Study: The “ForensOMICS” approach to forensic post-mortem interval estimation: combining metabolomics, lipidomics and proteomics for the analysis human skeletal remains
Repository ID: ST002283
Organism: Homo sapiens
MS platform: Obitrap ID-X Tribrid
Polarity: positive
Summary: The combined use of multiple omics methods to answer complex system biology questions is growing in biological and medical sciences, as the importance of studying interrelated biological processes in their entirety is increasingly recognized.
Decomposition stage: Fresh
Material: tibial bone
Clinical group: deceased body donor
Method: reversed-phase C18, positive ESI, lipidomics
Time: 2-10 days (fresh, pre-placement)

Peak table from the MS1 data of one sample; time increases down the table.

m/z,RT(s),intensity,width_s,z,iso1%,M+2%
694.5631,225,1.1e6,13,1,34,-
391.2861,225,8.4e5,5,1,24,-
934.6417,226,1.1e6,8,1,81,-
703.4766,226,7.4e5,6,1,55,-
375.3486,226,5.8e5,8,-,-,-
698.5216,226,1.6e6,14,1,51,-
640.5158,226,8.8e5,6,1,40,-
835.5887,228,2.7e6,16,-,-,-
666.5321,228,1.5e6,10,-,-,-
856.6511,228,1.3e6,16,-,-,-
861.6062,228,1.3e6,6,1,59,-
854.6355,228,1.3e6,13,1,49,-
812.6255,228,1.2e6,14,1,48,-
830.6349,228,1.1e6,10,1,41,-
997.6984,228,1.0e6,7,1,54,-
691.5128,228,1.0e6,10,1,54,-
953.6734,228,8.5e5,5,1,49,-
965.7153,228,8.5e5,5,-,-,-
996.7707,228,8.4e5,14,1,71,-
707.4945,228,8.3e5,6,-,-,-
969.6682,228,8.3e5,5,-,-,-
991.7116,228,8.2e5,7,-,-,-
833.5753,228,7.9e5,9,1,45,-
796.5487,228,7.8e5,5,-,-,-
870.6287,228,6.7e5,6,-,-,-
789.5496,228,6.7e5,8,-,-,-
852.6204,228,6.4e5,10,-,-,-
1129.7807,228,6.1e5,3,1,75,-
968.7393,228,6.0e5,11,-,-,-
642.4951,228,6.0e5,7,1,56,-
984.7311,228,5.9e5,9,-,-,-
1173.8076,228,5.8e5,6,-,-,-
831.5976,228,5.8e5,5,1,69,-
983.7186,228,5.8e5,9,-,-,-
875.5854,228,5.7e5,6,-,-,-
797.5010,228,5.7e5,11,-,-,-
988.7636,228,5.6e5,5,-,-,-
977.7284,228,2.8e6,6,1,56,-
820.6001,228,1.5e6,9,-,-,-
774.5649,228,1.2e6,6,-,-,-
999.7116,228,9.6e5,5,-,-,-
972.7716,228,9.3e5,6,1,66,-
784.5946,228,8.7e5,10,-,-,-
1019.7385,228,8.7e5,8,1,64,-
1041.7266,228,8.6e5,5,1,57,-
828.6200,228,8.4e5,10,-,-,-
1012.7653,228,8.2e5,6,1,52,-
1013.6935,228,7.8e5,5,-,-,-
751.5202,228,7.4e5,6,-,-,-
1009.7401,228,7.1e5,9,-,-,-
1002.7362,228,6.9e5,9,-,-,-
986.7479,228,6.6e5,5,1,65,-
668.5120,228,6.5e5,10,-,-,-
643.4557,228,6.3e5,6,-,-,-
839.5675,228,6.1e5,5,1,79,-
1085.7555,228,5.9e5,4,-,-,-
808.5952,228,5.7e5,10,1,46,-
418.3463,229,7.9e5,4,-,-,-
649.4516,229,6.6e5,5,-,-,-
728.5905,230,3.0e6,6,1,44,10
371.3173,230,2.5e6,5,1,30,-
819.5969,230,2.2e6,8,-,-,-
814.6414,230,1.9e6,9,1,50,-
443.3359,230,1.7e6,2,1,26,-
671.4875,230,1.7e6,9,1,64,-
487.3621,230,1.6e6,3,1,29,-
531.3881,230,1.6e6,5,1,43,-
810.6101,230,1.5e6,9,1,45,-
416.3752,230,1.4e6,5,1,27,-
733.5475,230,1.3e6,4,1,39,-
619.4407,230,1.2e6,4,-,-,-
575.4143,230,1.2e6,5,-,-,-
776.5769,230,1.1e6,9,1,67,-
817.5808,230,1.1e6,9,1,61,-
859.5913,230,1.1e6,7,1,57,-
473.3464,230,1.1e6,4,-,-,-
1168.8518,230,1.0e6,10,-,-,-
1001.7282,230,1.0e6,10,-,-,-
998.7871,230,9.7e5,9,-,-,-
551.3934,230,9.5e5,7,-,-,-
517.3726,230,9.4e5,5,-,-,-
826.6419,230,9.4e5,7,-,-,-
429.3201,230,8.7e5,3,-,-,-
1017.7228,230,8.4e5,9,-,-,-
605.4252,230,8.1e5,5,-,-,-
440.3280,230,8.1e5,4,-,-,-
705.5286,230,8.1e5,9,-,-,-
985.7341,230,7.9e5,4,-,-,-
399.3097,230,7.8e5,7,-,-,-
829.6232,230,7.5e5,9,-,-,-
561.3987,230,7.3e5,5,-,-,-
966.7236,230,6.9e5,10,-,-,-
1010.7490,230,6.9e5,11,1,74,-
822.5741,230,6.8e5,7,-,-,-
1184.8464,230,6.7e5,9,-,-,-
393.2994,230,6.3e5,4,-,-,-
868.6505,230,6.2e5,6,-,-,-
1000.7203,230,5.9e5,5,-,-,-
393.2113,230,5.5e5,6,-,-,-
815.5662,232,9.2e5,8,-,-,-
975.7141,232,8.0e5,8,-,-,-
1003.7435,233,2.9e6,8,1,62,24
840.6566,233,2.1e6,11,-,-,-
845.6125,233,1.9e6,9,1,53,-
367.3378,233,1.8e6,7,1,31,-
673.5015,233,1.1e6,16,-,-,-
433.3904,233,6.4e5,8,-,-,-
450.4171,233,5.6e5,8,-,-,-
844.5956,233,5.6e5,6,-,-,-
838.6411,233,1.3e6,15,1,59,-
842.6712,233,1.1e6,9,1,44,-
647.4871,233,1.0e6,10,1,42,-
642.5319,233,9.9e5,6,1,35,-
858.6653,233,6.4e5,7,-,-,-
823.6579,234,1.0e6,3,1,65,-
836.6267,234,6.4e5,20,-,-,-
772.5497,234,6.2e5,9,1,73,-
696.5789,237,2.4e6,6,1,39,-
656.5113,237,1.9e6,11,1,46,-
670.5631,237,1.6e6,6,1,36,-
684.5656,237,1.5e6,6,1,43,40
868.6881,237,1.4e6,7,1,54,-
879.6136,237,1.2e6,6,-,-,-
882.6674,237,1.2e6,10,1,31,-
836.5909,237,1.2e6,17,-,-,-
834.6151,237,1.1e6,21,-,-,-
841.6599,237,1.0e6,15,-,-,-
994.7546,237,9.7e5,17,-,-,-
1037.7762,237,9.4e5,6,1,53,-
866.6729,237,6.5e5,16,1,81,-
712.5706,237,6.3e5,16,1,41,-
884.6824,237,6.1e5,10,1,54,-
696.5428,237,6.1e5,3,-,-,-
864.6572,237,6.0e5,10,-,-,-
688.4860,237,6.0e5,12,-,-,-
1053.7711,237,5.5e5,7,-,-,-
1124.8260,237,1.3e6,6,1,67,-
920.6885,237,1.0e6,21,-,-,-
1096.7949,237,9.4e5,5,-,-,-
1140.8211,237,9.2e5,4,1,68,-
661.4667,237,9.1e5,10,1,65,39
878.6412,237,8.1e5,10,-,-,-
1169.8555,237,8.1e5,5,-,-,-
401.3429,237,6.8e5,6,-,-,-
945.6558,237,6.3e5,6,-,-,-
549.0637,237,6.3e5,6,-,-,-
518.3773,239,7.1e5,5,-,-,-
368.4269,240,2.6e6,6,1,36,-
710.5584,240,2.9e6,14,-,-,-
684.5423,240,2.7e6,12,1,43,-
534.3722,240,1.5e6,6,1,37,-
682.5278,240,1.0e6,18,-,-,-
489.3150,240,5.5e5,6,-,-,-
640.5378,244,1.6e6,8,1,32,-
711.5621,244,1.3e6,14,-,-,-
508.4589,244,9.6e5,10,1,28,-
519.3788,244,6.2e5,54,-,-,-
687.4822,246,7.0e5,20,-,-,-
683.5304,246,5.5e5,19,-,-,-
596.5114,249,1.4e6,7,1,30,-
566.5007,252,6.7e5,10,1,41,-
539.7200,252,5.7e5,2,-,-,-
621.7723,255,9.6e5,12,1,37,-
690.9987,255,6.5e5,5,-,-,-
658.4765,255,6.4e5,6,-,-,-
645.4992,255,6.1e5,20,-,-,-
778.2338,255,5.9e5,5,-,-,-
523.0031,255,5.9e5,5,-,-,-
776.2342,255,7.2e5,6,-,-,-
777.2351,256,5.8e5,5,-,-,-
992.7457,257,2.1e6,20,-,-,-
552.4853,257,1.2e6,6,1,33,-
1008.7420,257,1.1e6,8,-,-,-
1168.8532,257,1.1e6,9,-,-,-
923.6408,257,7.6e5,2,-,-,-
800.5643,257,6.5e5,20,-,-,-
887.6125,257,6.1e5,11,-,-,-
859.6073,266,3.3e6,7,1,53,19
668.5480,266,3.0e6,21,-,-,-
836.0895,266,2.5e6,32,-,-,-
670.5626,266,2.4e6,10,1,46,10
858.1027,266,2.2e6,16,-,-,-
800.0611,266,2.2e6,4,-,-,-
1080.8000,266,1.6e6,4,-,-,-
642.5318,266,1.4e6,10,1,40,-
422.3860,266,1.2e6,16,-,-,-
510.4381,266,1.2e6,4,1,23,-
647.4873,266,1.2e6,10,1,47,-
865.5982,266,1.2e6,2,-,-,-
749.0402,266,1.1e6,4,-,-,-
466.4120,266,1.1e6,4,-,-,-
508.4588,266,1.1e6,5,1,31,-
858.6046,266,9.8e5,16,-,-,-
378.3598,266,9.4e5,23,-,-,-
924.1424,266,9.2e5,8,-,-,-
1009.7445,266,9.2e5,2,-,-,-
636.7819,266,9.0e5,3,3,64,-
946.1558,266,8.6e5,2,-,-,-
651.1234,266,7.8e5,2,3,84,-
640.5164,266,7.8e5,19,1,57,-
